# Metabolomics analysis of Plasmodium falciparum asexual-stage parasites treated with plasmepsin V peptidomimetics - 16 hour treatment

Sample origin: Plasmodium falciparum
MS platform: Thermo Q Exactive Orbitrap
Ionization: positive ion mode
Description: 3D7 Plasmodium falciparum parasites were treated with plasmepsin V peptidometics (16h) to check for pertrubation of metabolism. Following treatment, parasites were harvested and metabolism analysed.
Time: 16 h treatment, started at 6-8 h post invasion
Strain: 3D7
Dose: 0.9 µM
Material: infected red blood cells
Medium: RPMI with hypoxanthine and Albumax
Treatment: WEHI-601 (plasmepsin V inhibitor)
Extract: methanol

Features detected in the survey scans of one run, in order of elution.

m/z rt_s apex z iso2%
300.264 1649 4.9e4 - -
382.779 1649 4.4e4 - -
390.855 1649 3.8e4 - -
332.279 1649 3.7e4 - -
273.236 1650 7.6e4 - -
145.097 1650 6.7e4 - -
499.403 1651 2.1e5 - -
526.373 1651 1.7e5 - -
363.289 1651 8.8e4 - -
247.226 1651 7.2e4 - -
235.169 1651 7.2e4 - -
221.117 1651 7.2e4 - -
339.264 1651 6.6e4 - -
161.096 1652 2.2e5 - -
454.848 1652 8.0e4 - -
224.164 1652 7.5e4 - -
195.138 1652 7.3e4 - -
325.220 1652 6.8e4 - -
223.096 1653 3.5e5 - -
205.086 1653 1.9e5 - -
239.127 1653 1.5e5 - -
432.885 1653 1.3e5 - -
286.958 1653 9.6e4 - -
413.288 1653 9.6e4 - -
272.258 1653 9.0e4 - -
132.102 1653 4.4e4 - -
442.901 1653 4.0e4 - -
241.179 1653 4.0e4 - -
209.190 1654 1.3e5 - -
163.075 1654 1.2e5 - -
428.890 1654 9.3e4 - -
610.864 1654 7.6e4 - -
434.882 1654 7.5e4 - -
222.148 1654 4.1e4 - -
446.845 1655 1.3e5 - -
842.799 1655 8.5e4 - -
694.846 1655 1.0e5 - -
537.872 1655 9.4e4 - -
658.773 1655 7.7e4 - -
552.811 1655 7.7e4 - -
